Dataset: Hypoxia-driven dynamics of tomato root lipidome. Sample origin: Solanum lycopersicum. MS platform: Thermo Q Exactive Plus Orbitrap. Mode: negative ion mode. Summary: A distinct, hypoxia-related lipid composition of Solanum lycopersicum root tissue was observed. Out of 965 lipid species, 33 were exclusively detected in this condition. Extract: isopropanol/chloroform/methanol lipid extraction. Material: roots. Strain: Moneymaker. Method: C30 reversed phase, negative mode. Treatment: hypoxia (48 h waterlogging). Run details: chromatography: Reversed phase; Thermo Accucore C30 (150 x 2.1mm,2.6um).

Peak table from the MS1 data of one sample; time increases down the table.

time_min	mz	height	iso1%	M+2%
24.12	112.9808	1.5e5	-	-
24.12	210.9158	1.4e5	-	-
24.12	224.8798	1.2e5	-	-
24.12	218.8774	1.2e5	-	-
24.12	112.9895	9.0e4	-	-
24.12	871.6667	8.3e4	-	-
24.12	187.8880	7.7e4	-	-
24.12	317.0058	7.2e4	-	-
24.12	214.9087	7.0e4	-	-
24.14	113.9875	5.9e5	-	-
24.14	258.9007	5.0e5	-	-
24.14	156.9799	4.9e5	4	13
24.14	149.9357	4.8e5	-	-
24.14	134.8934	4.8e5	-	-
24.14	113.9248	3.6e5	-	-
24.14	133.9223	3.1e5	13	-
24.14	118.9228	2.8e5	-	-
24.14	113.0234	2.2e5	-	-
24.14	121.0281	2.2e5	-	-
24.14	220.8769	2.0e5	-	-
24.14	216.8790	1.9e5	-	-
24.14	336.8555	1.5e5	-	-
24.14	927.7297	1.5e5	58	27
24.14	136.8903	1.4e5	-	-
24.14	221.8783	1.4e5	-	-
24.14	259.9006	1.2e5	-	-
24.14	333.8558	1.1e5	-	-
24.14	162.8923	9.2e4	-	-
24.14	148.9177	9.2e4	-	-
24.14	330.8569	9.1e4	-	-
24.14	160.8916	7.3e4	-	-
24.14	256.9061	6.8e4	-	-
24.14	204.9397	6.7e4	-	-
24.16	101.9323	2.0e5	-	-
24.16	219.8781	2.0e5	-	-
24.16	200.8581	1.9e5	-	-
24.16	130.9277	1.3e5	-	-
24.16	639.5724	1.0e5	42	-
24.16	134.9205	8.3e4	-	-
24.16	335.8559	7.1e4	-	-
24.17	112.9456	1.6e5	-	-
24.17	261.9141	1.3e5	-	-
24.17	118.9351	8.2e4	-	-
24.21	112.9800	1.5e5	-	-
24.21	117.9177	1.4e5	-	-
24.24	959.7317	8.4e4	53	30
24.24	209.8492	7.0e4	-	-
24.24	206.8502	6.9e4	-	-
24.26	210.8483	7.3e4	-	-
24.27	212.8490	1.0e5	-	-
24.28	696.6513	1.7e5	47	10
24.28	683.5985	8.0e4	54	19
24.31	146.9223	1.5e5	-	-
24.31	113.0222	9.7e4	-	-
24.31	752.6776	8.9e4	56	18
24.32	113.0232	1.4e5	-	-
24.37	113.0227	1.2e5	-	-
24.41	856.6709	1.5e5	-	-
24.42	859.6668	3.4e5	59	28
24.42	113.0229	1.7e5	-	-
24.44	100.9321	5.5e5	-	-
24.45	113.0234	1.7e5	-	-
24.45	663.5724	6.9e4	53	-
24.46	112.9802	1.6e5	-	-
24.50	113.0227	2.0e5	-	-
24.50	112.9444	1.3e5	-	-
24.52	117.9176	1.3e5	-	-
24.54	899.7350	2.1e5	60	20
24.54	100.9245	1.6e5	8	16
24.54	740.6778	1.3e5	67	18
24.56	117.9273	4.4e5	-	-
24.56	160.9173	2.2e5	-	-
24.56	112.9450	2.0e5	-	-
24.56	200.8582	1.6e5	-	-
24.56	114.9884	1.2e5	-	-
24.56	639.5726	9.3e4	48	-
24.57	117.9350	4.7e5	-	-
24.57	118.9228	2.3e5	-	-
24.57	213.9101	1.9e5	-	-
24.57	117.9177	1.7e5	-	-
24.57	146.9222	1.4e5	-	-
24.57	118.9255	1.1e5	-	-
24.57	227.9814	9.7e4	-	-
24.57	338.8577	6.7e4	-	-
24.59	258.9007	4.8e5	-	-
24.59	113.9248	2.6e5	-	-
24.59	259.9006	1.0e5	-	-
24.59	333.8559	9.4e4	-	-
24.59	145.9301	8.9e4	-	-
24.60	113.0229	2.3e5	-	-
24.60	112.9803	1.9e5	-	-
24.61	118.9352	7.6e4	-	-
24.61	335.8560	7.0e4	-	-
24.62	330.8570	8.3e4	-	-
24.64	228.9937	9.0e4	-	-
24.65	212.8491	1.2e5	-	-
24.65	973.7480	1.0e5	71	23
24.65	210.8483	1.0e5	-	-
24.66	136.8904	2.0e5	-	-
24.68	113.0225	2.2e5	-	-
24.68	112.9800	1.9e5	-	-
24.68	842.6646	1.0e5	59	15
24.69	206.8501	7.4e4	-	-
24.71	134.8934	6.0e5	-	-
24.71	112.9459	2.1e5	-	-
24.71	101.9323	1.6e5	-	-
24.71	209.8493	9.1e4	-	-
24.71	135.8935	7.0e4	-	-
24.71	208.8482	6.8e4	-	-
24.72	156.9799	3.7e5	-	-
24.72	142.9278	2.2e5	-	-
24.72	336.8556	1.5e5	-	-
24.72	131.9143	1.2e5	-	-
24.72	334.8547	9.9e4	-	-
24.74	113.0230	2.5e5	-	-
24.74	158.9897	1.0e5	-	-
24.78	142.9278	2.1e5	-	-
24.78	189.9203	1.6e5	-	-
24.79	117.9350	5.1e5	-	-
24.79	145.9224	4.9e5	-	-
24.79	112.9450	2.2e5	-	-
24.79	160.9727	2.2e5	-	-
24.79	114.9327	2.0e5	-	-
24.79	130.9277	1.2e5	-	-
24.79	210.9158	1.1e5	-	-
24.79	160.9782	8.2e4	-	-
24.80	133.9223	2.3e5	11	-
24.80	228.9054	1.6e5	-	-
24.81	844.7403	7.9e4	57	-
24.82	113.0224	1.8e5	-	-
24.82	434.3721	1.4e5	-	-
24.84	146.9223	1.5e5	-	-
24.86	885.6826	5.4e5	60	18
24.86	874.6859	1.1e5	40	18
24.88	873.6826	1.6e5	-	-
24.88	112.9461	1.6e5	-	-
24.90	112.9448	1.8e5	-	-
24.92	113.9875	6.2e5	-	-
24.92	113.0229	2.1e5	-	-
24.92	112.9804	1.9e5	-	-
24.94	117.9349	4.4e5	-	-
24.94	271.0160	3.0e5	-	-
24.94	294.9502	2.1e5	-	-
24.94	197.9624	2.0e5	-	-
24.94	180.9722	1.1e5	-	-
24.96	258.9007	4.4e5	-	-
24.96	336.8556	1.4e5	15	-
24.96	280.8982	1.3e5	-	-
24.96	290.8657	9.7e4	-	-
24.96	334.8546	9.6e4	-	-
24.96	330.8568	8.9e4	14	53
24.96	333.8558	8.6e4	-	-
24.96	288.8648	7.6e4	-	-
24.97	112.9462	1.7e5	-	-
24.99	212.8490	1.6e5	-	-
25.01	116.9195	5.0e5	-	-
25.02	145.0494	2.1e5	-	-
25.03	112.9458	1.4e5	-	-
25.03	722.4713	9.8e4	100	-
25.06	113.0223	1.5e5	-	-
25.06	112.9445	1.3e5	-	-
25.08	116.9194	2.8e5	-	-
25.08	112.9459	1.3e5	-	-
25.09	112.9800	1.5e5	-	-
25.12	116.9195	3.1e5	-	-
25.12	655.6036	1.4e5	53	14
25.12	239.0594	1.0e5	-	-
25.12	313.0786	8.0e4	18	17
25.18	899.6981	2.2e5	63	21
25.20	222.8777	5.0e5	-	-
25.20	219.8781	3.6e5	-	-
25.20	220.8769	3.5e5	-	-
25.20	216.8790	3.2e5	-	-
25.20	224.8797	2.1e5	-	-
25.20	218.8774	2.0e5	-	-
25.20	221.8783	1.9e5	-	-
25.20	190.8875	1.7e5	-	-
25.20	162.8923	1.2e5	-	-
25.20	188.8869	1.1e5	-	-
25.20	187.8880	1.0e5	-	-
25.20	209.8492	9.9e4	-	-
25.20	184.8889	8.6e4	17	76
25.20	160.8916	8.6e4	-	-
25.20	156.8937	7.6e4	-	-
25.20	159.8928	6.8e4	-	-
25.20	192.8896	6.7e4	-	-
25.22	271.0160	4.0e5	-	-
25.22	197.9624	2.7e5	-	-
25.22	113.0229	2.0e5	-	-
25.22	280.8983	7.4e4	-	-
25.22	741.6405	6.7e4	53	-
25.26	116.9195	4.2e5	-	-
25.27	112.9801	1.9e5	-	-
25.28	112.9800	1.6e5	-	-
25.29	856.6801	1.6e5	59	15
25.32	116.9197	3.5e5	-	-
25.32	639.5726	1.6e5	57	-
25.32	146.9224	1.6e5	-	-
25.32	127.0387	7.1e4	-	-
25.36	117.9349	3.3e5	-	-
